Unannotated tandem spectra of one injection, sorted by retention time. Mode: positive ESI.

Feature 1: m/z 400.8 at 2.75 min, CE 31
383.2   5%
382.3   2%
368.1   2%
354.3   2%
343.3   3%
341.5   2%
339.4   3%
268.1   2%
202.1   65%
201.1   26%
200.0   100%
196.2   3%
156.2   5%
154.1   12%

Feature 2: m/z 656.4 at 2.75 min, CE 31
647.2   4%
644.8   100%
643.2   12%
639.2   3%
630.4   2%
624.0   3%
623.3   7%
595.4   23%
591.2   8%
564.3   3%
563.0   5%
546.3   3%
416.1   3%
245.1   4%

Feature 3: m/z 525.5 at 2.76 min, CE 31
516.3   4%
515.6   15%
514.7   27%
512.3   4%
511.5   69%
500.2   4%
498.8   4%
483.9   100%
479.4   4%
476.5   5%
427.3   8%
416.0   4%
245.1   22%
217.2   12%

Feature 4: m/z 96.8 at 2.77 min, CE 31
97.2   20%
82.2   32%
79.2   80%
70.4   16%
69.1   98%
67.3   7%
55.2   100%

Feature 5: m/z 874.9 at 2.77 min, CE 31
863.9   21%
863.0   45%
853.3   27%
836.5   56%
831.1   24%
830.1   32%
825.5   15%
823.1   100%
817.1   26%
793.6   53%
720.7   27%
664.6   19%
663.9   21%
563.1   17%

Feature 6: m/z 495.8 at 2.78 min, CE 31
486.9   51%
482.3   10%
477.9   6%
472.2   4%
466.9   4%
454.4   5%
449.4   8%
350.2   6%
277.2   16%
276.1   100%
260.1   11%
259.1   42%
242.1   8%
165.2   17%

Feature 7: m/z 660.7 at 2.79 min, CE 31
649.6   4%
648.8   16%
646.6   3%
614.6   4%
605.5   7%
570.0   3%
568.7   100%
563.3   4%
562.6   7%
550.0   6%
277.2   3%
276.1   24%
260.2   3%
259.1   9%

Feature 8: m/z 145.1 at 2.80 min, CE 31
127.0   46%
103.2   5%
99.1   2%
86.1   6%
85.1   100%

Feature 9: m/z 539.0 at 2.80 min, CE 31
377.2   100%

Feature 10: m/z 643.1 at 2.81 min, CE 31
623.9   7%
620.3   8%
619.4   100%
615.2   6%
613.7   4%
612.7   4%
598.8   12%
592.6   5%
587.6   19%
586.9   94%
581.0   15%
551.3   9%
450.3   14%
379.3   10%

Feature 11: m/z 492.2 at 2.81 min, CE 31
483.5   49%
482.7   8%
478.9   10%
475.2   6%
474.1   5%
473.0   7%
449.1   6%
277.1   16%
276.1   100%
260.1   8%
259.1   45%
242.2   11%
165.2   17%
156.1   6%

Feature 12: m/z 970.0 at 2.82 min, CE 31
959.4   37%
957.9   22%
957.3   25%
947.3   48%
946.0   21%
944.1   100%
943.5   43%
941.1   21%
940.3   52%
936.9   18%
929.6   81%
926.7   24%
925.8   36%
917.0   21%

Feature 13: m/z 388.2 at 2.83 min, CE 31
371.2   100%

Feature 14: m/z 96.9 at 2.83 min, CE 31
97.2   6%
81.2   3%
79.1   45%
70.1   6%
69.2   100%
67.3   18%
55.1   16%

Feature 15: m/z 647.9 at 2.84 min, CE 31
636.4   20%
623.5   8%
622.8   9%
599.3   7%
593.3   4%
556.4   100%
550.4   4%
532.0   3%
531.2   3%
419.0   3%
277.2   3%
276.1   30%
259.1   14%
242.1   4%

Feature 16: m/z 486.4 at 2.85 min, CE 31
477.7   9%
467.6   12%
463.1   5%
440.4   5%
438.3   5%
432.2   5%
419.0   7%
417.5   7%
277.1   11%
276.1   100%
260.1   6%
259.1   41%
242.2   11%
165.1   17%

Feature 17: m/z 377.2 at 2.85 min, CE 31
360.3   2%
359.2   10%
244.1   9%
243.1   100%

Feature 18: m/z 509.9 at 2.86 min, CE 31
500.8   5%
496.1   4%
495.3   3%
493.0   5%
458.9   85%
454.4   100%
449.3   7%
350.1   4%
334.1   3%
333.1   16%
206.1   4%
205.0   35%
178.1   4%
177.1   25%

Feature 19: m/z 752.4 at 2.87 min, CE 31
739.3   100%
738.3   30%
734.5   51%
733.4   49%
727.2   46%
725.5   62%
723.7   30%
718.6   51%
717.4   35%
708.1   30%
695.2   48%
679.0   34%
663.0   29%
655.9   36%

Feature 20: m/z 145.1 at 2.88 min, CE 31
127.0   47%
103.2   5%
99.1   3%
86.1   6%
85.1   100%

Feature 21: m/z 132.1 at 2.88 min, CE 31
113.0   1%
86.2   100%

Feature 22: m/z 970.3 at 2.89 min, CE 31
959.6   21%
957.9   21%
954.1   15%
947.5   30%
944.8   20%
943.9   100%
940.9   24%
940.1   37%
937.6   21%
930.2   31%
929.5   24%
926.0   38%
922.6   21%
913.3   19%

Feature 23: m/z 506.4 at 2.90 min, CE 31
497.6   11%
495.2   6%
489.1   9%
488.4   7%
463.1   4%
455.8   20%
455.1   76%
450.9   100%
449.2   5%
350.2   4%
334.2   3%
333.1   19%
205.0   23%
177.2   25%

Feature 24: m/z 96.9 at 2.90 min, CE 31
97.1   9%
79.1   84%
69.1   100%
67.4   8%
56.3   4%
55.1   57%

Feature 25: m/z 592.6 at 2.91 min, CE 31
583.5   35%
579.9   4%
579.1   30%
563.0   8%
559.4   100%
552.9   5%
545.0   5%
531.3   21%
527.6   5%
526.8   7%
483.7   5%
416.3   6%
245.0   16%
217.2   4%

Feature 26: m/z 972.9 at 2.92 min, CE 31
962.3   31%
960.8   28%
958.9   29%
950.4   38%
947.1   56%
946.4   100%
944.0   56%
943.0   50%
939.7   21%
938.5   20%
933.1   27%
932.3   84%
928.9   47%
919.3   23%

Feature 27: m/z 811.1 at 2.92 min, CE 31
801.7   18%
800.4   27%
799.4   34%
797.6   17%
791.7   30%
790.2   17%
789.1   100%
786.7   20%
786.0   29%
784.3   19%
783.1   29%
777.0   40%
774.5   18%
681.0   16%

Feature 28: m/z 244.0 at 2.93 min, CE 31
226.9   8%
199.0   3%
198.0   100%

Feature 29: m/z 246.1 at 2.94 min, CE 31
230.0   1%
228.9   12%
201.1   7%
200.0   100%
199.2   11%
198.1   2%

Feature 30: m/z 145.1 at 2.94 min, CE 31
127.0   46%
103.2   5%
99.1   2%
86.1   5%
85.2   100%

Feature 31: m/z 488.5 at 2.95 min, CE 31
480.6   6%
479.6   5%
472.2   5%
471.3   9%
470.2   29%
469.1   9%
466.9   6%
316.2   5%
304.1   12%
246.1   72%
245.1   20%
244.0   100%
200.0   11%
198.0   20%

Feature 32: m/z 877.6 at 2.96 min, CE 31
863.4   30%
840.8   48%
832.8   36%
830.8   71%
824.7   45%
815.5   37%
792.2   43%
791.5   50%
726.5   100%
717.0   45%
693.5   98%
665.7   62%
518.6   29%
517.9   31%

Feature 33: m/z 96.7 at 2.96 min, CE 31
79.2   53%
69.1   100%
67.1   9%
64.7   5%
55.1   40%

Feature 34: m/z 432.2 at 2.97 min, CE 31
415.2   100%

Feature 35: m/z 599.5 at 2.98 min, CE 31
590.7   33%
586.2   40%
580.0   8%
569.8   5%
568.7   100%
566.2   6%
562.9   14%
538.4   33%
534.3   7%
528.0   5%
493.1   8%
416.3   5%
245.1   17%
217.1   8%

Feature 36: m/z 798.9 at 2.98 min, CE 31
787.5   58%
786.8   100%
760.4   27%
754.9   21%
754.3   24%
752.9   37%
739.1   26%
717.8   76%
711.4   20%
691.2   20%
674.5   28%
673.3   21%
606.6   16%
563.2   25%

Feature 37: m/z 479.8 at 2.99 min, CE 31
469.0   11%
465.4   6%
459.5   7%
458.7   6%
454.5   12%
449.3   7%
426.8   100%
416.1   8%
347.2   5%
346.3   68%
337.8   24%
337.0   5%
268.3   15%
245.2   7%

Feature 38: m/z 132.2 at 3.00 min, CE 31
86.1   100%

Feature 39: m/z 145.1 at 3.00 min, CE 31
127.1   43%
103.1   5%
99.1   2%
86.1   6%
85.1   100%

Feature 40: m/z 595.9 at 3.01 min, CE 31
587.0   48%
586.2   15%
582.6   41%
568.9   17%
568.2   9%
564.5   40%
563.9   100%
563.1   14%
558.0   12%
534.9   31%
530.6   9%
488.4   9%
245.1   27%
217.1   10%

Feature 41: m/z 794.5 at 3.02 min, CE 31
782.5   100%
781.8   24%
776.1   18%
756.0   18%
755.3   22%
749.9   24%
748.4   30%
732.2   24%
712.6   39%
706.8   23%
691.3   21%
674.3   31%
673.5   16%
563.3   20%

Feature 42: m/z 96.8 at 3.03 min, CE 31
79.2   100%
69.1   66%
68.2   9%
57.5   16%
55.2   54%

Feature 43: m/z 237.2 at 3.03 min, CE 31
221.1   3%
220.1   23%
219.3   5%
209.2   12%
196.1   9%
195.0   100%
192.2   3%
181.2   5%
180.2   1%
179.1   2%
178.1   20%
153.2   1%

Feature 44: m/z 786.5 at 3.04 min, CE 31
775.4   32%
774.6   56%
761.4   100%
755.6   36%
748.2   34%
742.1   48%
738.1   26%
737.5   28%
731.9   26%
728.1   23%
720.5   25%
705.1   77%
691.3   25%
563.2   25%

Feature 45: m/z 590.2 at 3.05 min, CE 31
581.3   26%
576.8   23%
566.7   6%
564.2   5%
563.2   6%
556.4   100%
546.2   4%
545.1   6%
531.5   4%
529.2   24%
524.7   4%
480.8   6%
245.0   17%
217.2   7%

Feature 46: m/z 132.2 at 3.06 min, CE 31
86.1   100%

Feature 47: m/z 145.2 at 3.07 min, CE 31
127.0   42%
103.2   5%
99.1   2%
86.1   6%
85.1   100%

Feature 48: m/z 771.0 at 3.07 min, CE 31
745.9   7%
727.0   68%
726.3   100%
724.3   15%
720.8   8%
720.2   7%
717.7   16%
716.9   44%
699.2   14%
693.5   73%
683.8   8%
650.1   7%
608.4   17%
600.1   7%

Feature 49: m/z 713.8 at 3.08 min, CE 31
702.0   3%
701.2   3%
678.0   3%
676.6   7%
675.3   100%
672.9   5%
669.4   2%
664.5   3%
663.8   7%
660.4   4%
652.1   2%
651.3   4%
642.2   6%
523.5   3%

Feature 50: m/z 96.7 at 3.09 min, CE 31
97.0   13%
82.2   5%
79.2   100%
69.2   78%
67.1   7%
56.1   7%
55.3   29%

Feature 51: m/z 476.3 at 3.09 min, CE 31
459.2   100%

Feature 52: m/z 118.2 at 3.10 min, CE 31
101.1   1%
100.1   2%
72.1   100%

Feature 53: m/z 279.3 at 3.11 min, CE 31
262.1   2%
261.2   18%
233.0   2%
223.2   5%
222.2   4%
221.2   10%
204.8   5%
149.1   2%
142.2   4%
141.1   100%
121.2   1%
120.1   16%
101.1   6%
84.1   3%

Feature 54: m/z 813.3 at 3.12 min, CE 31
798.1   8%
791.3   51%
788.7   7%
783.4   7%
779.5   7%
778.4   16%
766.5   18%
726.4   100%
720.3   6%
717.1   32%
699.1   8%
693.5   53%
649.7   9%
600.0   6%

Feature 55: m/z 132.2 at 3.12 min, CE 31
86.1   100%

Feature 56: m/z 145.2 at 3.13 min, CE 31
127.1   46%
103.2   4%
99.1   2%
86.1   6%
85.1   100%

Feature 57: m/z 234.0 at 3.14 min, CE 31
217.1   100%

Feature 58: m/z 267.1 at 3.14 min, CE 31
250.1   17%
249.1   27%
226.0   4%
225.0   100%
209.2   1%
208.1   25%
207.3   6%

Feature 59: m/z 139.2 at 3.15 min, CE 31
139.2   50%
124.9   2%
121.1   100%
112.2   5%
111.1   50%
110.1   3%
107.0   9%
97.1   1%
95.1   5%
94.1   2%
93.1   5%
83.0   5%
82.4   2%
81.1   2%

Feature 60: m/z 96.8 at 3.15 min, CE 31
79.2   100%
69.1   67%
68.0   7%
56.0   12%
55.2   44%

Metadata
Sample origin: Rattus norvegicus
MS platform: Thermo Q Exactive Orbitrap
Material: brain tissue
Method: positive mode, reversed phase C18-PFP
Sample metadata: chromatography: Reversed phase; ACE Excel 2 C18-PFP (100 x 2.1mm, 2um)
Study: Cocaine administration and withdrawal
